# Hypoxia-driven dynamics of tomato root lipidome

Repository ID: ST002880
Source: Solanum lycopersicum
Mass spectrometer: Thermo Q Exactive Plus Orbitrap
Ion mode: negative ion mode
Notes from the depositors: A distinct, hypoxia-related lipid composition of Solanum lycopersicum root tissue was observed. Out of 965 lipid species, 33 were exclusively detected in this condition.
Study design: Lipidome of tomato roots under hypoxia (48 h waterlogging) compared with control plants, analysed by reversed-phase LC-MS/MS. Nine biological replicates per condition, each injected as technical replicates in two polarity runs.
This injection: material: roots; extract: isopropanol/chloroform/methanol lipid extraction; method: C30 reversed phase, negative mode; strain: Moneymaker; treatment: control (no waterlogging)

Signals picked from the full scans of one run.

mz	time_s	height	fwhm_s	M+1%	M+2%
531.2326	215	8.4e4	16	-	-
219.0693	216	3.6e5	19	16	-
134.0050	216	3.2e5	10	-	-
163.8964	216	1.6e5	22	-	-
219.1893	216	1.5e5	13	-	-
257.9085	216	1.4e5	37	-	-
194.9292	216	1.2e5	24	-	-
557.3365	216	1.0e5	26	-	-
144.9280	216	9.7e4	35	-	-
144.8665	216	8.4e4	26	-	-
504.1676	218	6.0e5	32	27	-
199.8504	218	4.7e5	64	-	-
435.2420	218	4.3e5	11	24	-
371.1721	218	3.1e5	18	25	-
537.3281	218	3.0e5	11	30	-
342.8549	218	2.2e5	21	-	-
391.2062	218	2.1e5	27	-	-
513.3103	218	1.9e5	11	-	-
517.2959	218	1.2e5	35	-	-
178.9769	218	1.2e5	24	-	-
421.2322	218	9.2e4	24	-	-
144.9797	218	8.8e4	51	-	-
204.1512	218	8.7e4	16	-	-
666.2293	220	2.8e5	19	35	-
488.1945	220	2.6e5	18	-	-
234.1577	220	1.8e5	30	-	-
755.4311	220	1.7e5	29	37	-
417.8760	220	1.3e5	14	-	-
144.9163	220	1.1e5	42	-	-
132.8666	220	9.7e4	18	-	-
535.1731	220	9.6e4	24	-	-
588.2729	220	8.9e4	14	-	-
180.9726	221	2.1e5	110	-	-
580.3621	221	1.5e5	18	27	-
455.9424	221	8.8e4	13	-	-
145.9301	223	6.7e5	331	-	-
439.2855	223	4.7e5	16	31	-
101.9400	223	2.6e5	235	-	-
179.8914	223	1.4e5	22	-	-
448.9494	223	1.3e5	13	-	-
469.0071	224	1.1e5	13	-	-
213.9104	224	1.1e5	41	-	-
112.9896	224	9.7e4	104	-	-
158.9676	224	8.5e4	21	-	-
661.2418	224	7.9e4	6	-	-
115.9153	226	1.3e5	18	-	-
572.9556	226	8.9e4	13	-	-
112.9804	228	1.3e5	33	-	-
408.0228	229	8.5e4	19	-	-
115.9151	231	1.4e5	21	-	-
490.2220	231	8.2e4	13	-	-
459.1937	232	3.2e5	22	27	-
130.9277	234	3.6e5	11	-	-
602.2196	234	2.2e5	18	36	-
505.1844	234	1.7e5	13	-	-
577.3110	234	9.7e4	38	-	-
401.1430	234	9.6e4	27	-	-
116.9237	234	8.9e4	18	-	-
618.3819	234	8.3e4	46	-	-
446.1404	236	1.7e5	24	40	-
504.3094	236	8.2e4	13	-	-
531.3055	237	3.4e5	35	42	-
172.8292	237	1.9e5	6	-	-
635.3890	237	1.1e5	43	-	-
144.9165	237	1.0e5	32	-	-
174.8282	237	9.7e4	33	-	-
303.8986	239	4.2e5	121	-	-
190.9205	239	1.5e5	65	-	-
144.9281	239	1.1e5	42	-	-
301.2176	240	1.4e5	24	-	-
491.2739	240	1.4e5	16	-	-
287.9037	242	7.9e4	11	-	-
100.9245	244	5.1e5	69	-	-
131.9144	244	3.3e5	540	-	-
570.2686	244	2.5e5	13	31	-
473.2698	244	1.4e5	29	38	-
304.8988	244	1.1e5	45	-	-
144.9176	244	8.0e4	14	-	-
158.9675	248	9.4e4	14	-	-
793.4227	248	8.7e4	11	-	-
835.4340	252	3.4e5	19	48	21
617.3787	252	2.0e5	41	-	-
591.3626	252	1.1e5	11	-	-
115.9153	253	1.5e5	29	-	-
144.9164	253	1.0e5	72	-	-
384.1248	255	9.7e4	21	-	-
114.9327	256	5.9e5	80	-	-
373.1054	258	1.6e5	19	-	-
115.9234	258	1.5e5	74	-	-
158.9816	258	1.3e5	13	-	-
538.3157	258	9.5e4	11	-	-
422.1406	260	6.4e5	21	32	-
377.1427	260	4.7e5	19	-	-
170.8324	261	4.5e5	8	-	-
135.8936	261	3.6e5	11	-	-
168.8353	261	3.4e5	6	-	-
172.8295	261	1.9e5	8	-	-
277.2174	261	1.6e5	11	-	-
115.9155	261	1.5e5	22	-	-
132.8990	263	1.5e5	13	-	-
306.2076	263	1.1e5	21	-	-
453.2261	264	3.2e5	22	36	-
163.1117	264	2.1e5	21	-	-
115.8795	264	1.4e5	38	-	-
371.2160	264	1.3e5	13	-	-
158.9103	264	1.2e5	37	-	-
627.2535	264	1.1e5	21	46	-
653.1966	264	9.4e4	10	-	-
483.2663	264	8.4e4	30	-	-
344.2807	266	1.4e5	10	-	-
249.9781	266	8.6e4	89	-	-
158.9815	268	1.4e5	42	-	-
102.9318	268	1.1e5	22	-	-
445.2088	269	2.0e5	19	25	-
423.2908	269	1.9e5	13	36	-
509.1571	269	1.5e5	24	-	-
515.2373	269	8.6e4	16	-	-
397.2749	271	8.9e5	24	27	-
581.2639	271	2.2e5	21	47	-
618.1970	271	1.6e5	24	46	-
499.2426	271	1.6e5	51	-	-
162.0246	271	1.6e5	29	-	-
599.2954	271	1.4e5	29	45	-
409.2603	271	1.1e5	26	-	-
513.2760	271	1.0e5	21	-	-
664.1869	272	1.1e5	26	-	-
665.1896	272	8.0e4	14	-	-
158.9675	274	1.4e5	32	-	-
115.9150	274	1.4e5	10	-	-
112.9805	274	1.4e5	37	-	-
454.1457	274	1.1e5	10	-	-
133.9224	276	9.0e5	29	-	-
737.3969	276	5.5e5	18	36	17
159.0393	276	1.2e5	50	-	-
421.2322	276	1.0e5	29	-	-
851.3735	276	1.0e5	21	58	-
536.3200	276	9.8e4	11	-	-
569.2975	276	9.5e4	11	-	-
633.2462	276	9.2e4	29	50	-
144.9786	276	8.6e4	37	-	-
471.3807	277	1.3e5	16	48	-
519.3121	277	9.1e4	24	-	-
370.1307	279	2.9e5	19	-	-
337.2176	279	1.7e5	18	21	-
328.1352	279	1.1e5	13	-	-
227.2014	279	9.2e4	22	-	-
356.1299	279	8.6e4	21	-	-
551.3442	280	1.3e5	11	-	-
116.9237	282	7.9e4	16	-	-
598.9324	283	9.7e4	65	35	-
297.2437	283	9.2e4	30	-	-
517.2963	283	9.1e4	8	-	-
100.9245	287	4.8e5	46	-	-
115.8785	287	1.5e5	27	-	-
133.9224	288	8.7e5	14	-	-
473.2094	288	2.9e5	13	32	-
519.1988	288	2.1e5	10	-	-
405.2220	288	1.7e5	22	-	-
446.1404	288	1.5e5	19	28	-
115.9152	290	1.4e5	22	-	-
438.2849	290	8.1e4	10	-	-
370.2965	292	3.4e5	13	26	-
849.4496	292	1.9e5	10	37	-
562.9736	292	1.2e5	35	39	86
448.9964	292	9.1e4	32	-	-
484.2735	292	8.2e4	21	-	-
170.8324	293	5.2e5	13	-	-
168.8353	293	3.1e5	21	-	-
197.8073	293	2.0e5	13	-	-
195.8102	293	1.9e5	8	-	-
472.1986	293	1.8e5	11	-	-
518.2037	293	1.2e5	10	-	-
373.1878	293	9.6e4	26	-	-
568.3622	295	3.6e5	27	31	-
437.2702	295	2.6e5	26	26	-
206.9722	296	1.8e5	206	-	-
545.2483	296	1.8e5	53	-	-
113.0238	296	1.4e5	14	-	-
482.9575	296	1.2e5	38	-	-
112.9460	296	1.2e5	27	-	-
276.2096	296	9.0e4	14	-	-
307.2282	298	1.3e5	13	-	-
261.2226	298	8.6e4	19	-	-
516.9183	298	8.0e4	67	-	-
115.9236	299	1.4e5	38	-	-
473.2303	299	1.3e5	35	-	-
581.3056	299	1.0e5	10	-	-
382.1456	299	8.1e4	16	-	-
353.1428	301	7.2e5	22	20	-
535.3003	301	4.5e5	11	35	-
112.9810	301	1.4e5	22	-	-
484.9545	301	1.0e5	38	-	-
299.2229	303	1.3e5	27	-	-
669.1751	303	9.6e4	13	-	-
112.9804	304	1.6e5	61	-	-
409.2733	304	1.4e5	10	-	-
487.2891	306	8.0e5	13	29	-
533.2790	306	1.9e5	11	30	-
144.9165	306	9.3e4	37	-	-
480.3097	308	4.8e5	13	25	-
115.9153	308	1.4e5	38	-	-
596.9351	308	9.2e4	42	-	-
285.2437	309	2.1e5	18	18	-
133.9224	311	9.1e5	21	-	-
119.9230	312	1.1e5	201	-	-
112.9976	312	8.4e4	6	-	-
172.8293	314	2.1e5	25	-	-
253.2173	314	1.8e5	24	-	-
130.9278	315	4.4e5	104	-	-
437.2580	315	4.0e5	13	28	-
159.0405	315	1.4e5	19	-	-
178.8643	315	8.9e4	25	-	-
116.9314	315	8.9e4	59	-	-
115.9152	317	1.5e5	43	-	-
659.4322	317	1.0e5	10	35	-
144.9163	317	9.3e4	37	-	-
144.9789	317	8.1e4	73	-	-
170.8324	319	4.5e5	11	-	-
341.8574	319	2.0e5	211	-	-
260.8991	319	1.3e5	37	-	-
174.8281	319	1.1e5	24	-	-
116.9687	319	8.4e4	24	-	-
779.4077	320	6.0e5	10	42	13
893.3851	320	4.6e5	8	62	13
158.9675	320	1.7e5	34	-	-
115.9590	320	1.4e5	18	-	-
134.9265	320	1.3e5	120	-	-
168.9773	320	1.3e5	18	-	-
116.9238	320	1.2e5	43	-	-
507.3118	320	8.8e4	19	-	-
166.9776	322	2.0e5	22	-	-
340.8597	322	9.4e4	184	-	-
343.8530	322	8.2e4	88	-	-
100.9245	323	4.9e5	18	10	-
201.8585	323	2.2e5	133	-	-
158.9812	323	2.0e5	14	-	-
198.8638	323	1.4e5	38	-	-
475.2856	325	5.4e5	11	29	-
115.9154	327	1.6e5	25	-	-
158.9085	327	1.6e5	43	-	-
655.2135	327	1.2e5	14	54	-
383.2596	327	9.9e4	32	-	-
117.9178	328	7.1e5	148	-	-
521.2911	328	1.7e5	13	21	-
115.8795	328	1.6e5	24	-	-
503.3171	328	1.6e5	11	-	-
118.9315	328	1.3e5	286	-	-
114.9328	330	7.3e5	49	-	-
158.9105	330	1.8e5	27	-	-
443.0386	330	1.8e5	16	30	-
429.1954	330	1.7e5	21	-	-
375.2754	330	1.7e5	22	-	-
115.9235	330	1.5e5	27	-	-
428.1872	330	1.5e5	10	-	-
498.9702	330	1.1e5	21	-	-
426.1601	330	1.1e5	19	39	-
326.0623	330	9.9e4	45	-	-
200.8583	331	9.0e5	257	-	-
101.9323	331	8.0e5	292	-	-
385.2322	331	4.5e5	24	28	-
259.9008	331	4.3e5	144	-	-
102.9306	331	2.2e5	164	-	-
256.9064	331	2.2e5	54	-	-
144.9587	331	1.2e5	29	-	-
865.5044	331	1.2e5	101	-	-
591.3331	331	1.2e5	14	35	-
496.9734	331	1.2e5	25	-	-
261.9143	331	1.1e5	29	-	-
483.2657	331	1.1e5	11	-	-
505.3328	331	1.0e5	24	-	-
535.3432	331	1.0e5	18	34	-
423.2911	331	1.0e5	8	-	-
518.9155	331	9.2e4	11	-	-
911.5099	331	8.7e4	8	-	-
381.0852	331	7.9e4	24	-	-
113.0231	333	2.3e5	41	-	-
159.0392	333	2.2e5	22	-	-
377.1640	333	2.0e5	19	-	-
115.9597	333	1.7e5	35	-	-
538.1334	333	1.5e5	19	34	-
715.4368	333	9.0e4	25	47	-
280.8985	333	8.6e4	26	-	-
325.2387	335	4.2e5	19	20	-
457.2536	335	3.5e5	21	29	-
115.9236	335	1.8e5	54	-	-
248.9604	335	1.6e5	22	-	-
137.8907	335	1.1e5	30	-	-
658.3918	335	1.0e5	8	-	-
333.2803	335	9.1e4	19	-	-
395.1530	335	8.6e4	10	-	-
116.9680	335	8.5e4	78	-	-
634.2572	335	8.2e4	11	-	-
419.2378	336	3.7e5	8	-	-
571.2305	336	2.6e5	21	-	-
313.2388	336	2.0e5	34	-	-
468.3054	336	1.8e5	11	30	-
162.0247	336	1.2e5	24	-	-
422.1618	336	1.1e5	19	-	-
472.1985	336	1.1e5	8	-	-
493.1871	338	9.5e4	22	-	-
179.8916	339	1.1e5	8	-	-
197.9506	341	4.3e5	18	10	18
386.1407	341	2.3e5	10	-	-
341.1427	343	1.7e5	22	-	-
115.9607	346	1.2e5	8	-	-
525.2406	347	2.8e5	19	34	-
265.1445	347	2.3e5	11	18	-
572.2330	347	1.3e5	21	-	-
100.9246	349	4.8e5	45	-	-
487.2251	349	3.3e5	19	32	-
604.1816	349	1.1e5	10	-	-
133.9224	351	8.6e5	30	-	-
533.2150	351	2.2e5	21	46	-
112.9805	351	1.3e5	35	-	-
144.9165	351	9.5e4	24	-	-
144.9280	351	8.6e4	38	-	-
473.2845	352	5.4e5	22	36	-
459.2693	352	1.2e5	22	-	-
519.2905	352	1.1e5	10	41	-
633.2668	354	8.2e4	8	-	-
575.3679	355	9.6e4	13	38	-
149.9358	357	8.2e5	176	-	-
675.3455	357	1.2e5	24	-	-
561.3523	360	7.0e5	27	40	8
146.9266	360	2.2e5	473	-	-
607.3582	360	2.1e5	27	47	-
721.3355	360	1.2e5	19	53	-
475.2460	360	9.0e4	30	-	-
170.8324	362	3.6e5	6	-	-
168.8354	362	2.3e5	6	-	-
571.4009	362	1.6e5	13	43	-
172.8293	362	1.6e5	6	-	-
116.9238	362	1.1e5	35	-	-
200.8510	362	1.0e5	19	-	-
685.3786	362	9.9e4	11	55	-
494.1833	362	9.3e4	19	-	-
117.9178	363	5.8e5	11	-	-
448.1562	363	2.0e5	26	33	-
115.9237	363	1.5e5	30	-	-
144.9282	363	9.5e4	34	-	-
403.1583	363	8.9e4	26	30	-
116.9311	363	7.8e4	54	-	-
176.9125	365	9.2e4	10	-	-
497.2848	365	7.9e4	11	-	-
665.3582	367	2.6e5	10	36	-
613.3470	367	1.1e5	10	-	-
412.1564	368	1.4e5	21	-	-
433.3173	370	1.5e5	22	-	-
461.2975	370	1.5e5	18	-	-
115.9607	370	1.2e5	19	-	-
399.2479	371	1.3e5	29	36	-
517.3326	373	3.9e5	11	35	-
144.8657	373	8.8e4	35	-	-
631.3255	373	8.5e4	6	-	-
685.4412	375	1.7e5	35	50	-
703.4518	378	8.5e4	32	52	-
377.2734	379	2.8e5	8	23	-
471.3330	381	8.6e4	30	-	-
588.2190	383	8.3e4	16	52	-
257.9085	384	9.3e4	24	-	-
599.3679	386	2.5e5	24	52	-
133.9224	387	7.5e5	19	-	-
299.2593	389	3.4e5	13	20	-
144.9282	389	1.0e5	45	-	-
565.3958	389	8.9e4	8	-	-
100.9245	391	4.8e5	32	-	-
173.9254	391	2.9e5	58	-	-
211.0794	391	2.2e5	18	-	-
372.3121	394	2.2e5	11	34	-
115.8798	394	1.2e5	21	-	-
647.3752	394	1.0e5	10	-	-
144.9164	394	9.9e4	56	-	-
440.2995	394	8.4e4	14	-	-
158.9111	397	1.4e5	25	-	-
112.9895	397	9.2e4	216	-	-
384.1614	397	7.8e4	19	-	-
561.3523	399	4.3e5	21	-	-
401.2634	399	3.3e5	10	17	-
603.2360	399	2.4e5	11	36	-
115.9594	399	1.5e5	59	-	-
115.9235	399	1.5e5	41	-	-
489.2945	399	8.1e4	13	-	-
659.4259	400	1.3e5	11	45	-
502.3177	402	4.8e5	18	-	-
112.9807	402	1.7e5	27	-	-
115.9151	403	1.6e5	37	-	-
679.3739	405	2.1e5	8	38	-
689.3153	405	2.0e5	10	49	-
559.3364	405	1.6e5	16	31	-
112.9460	405	1.4e5	10	-	-
471.3114	405	1.2e5	6	-	-
655.3574	405	9.9e4	13	62	-
643.3257	405	9.2e4	19	-	-
575.3380	406	7.0e5	14	38	9
485.3487	406	2.9e5	22	32	-
607.3582	406	1.4e5	30	32	-
503.3207	406	1.1e5	18	-	-
148.9380	406	1.0e5	91	-	-
243.0518	406	7.9e4	8	-	-
133.9224	408	9.0e5	14	-	-
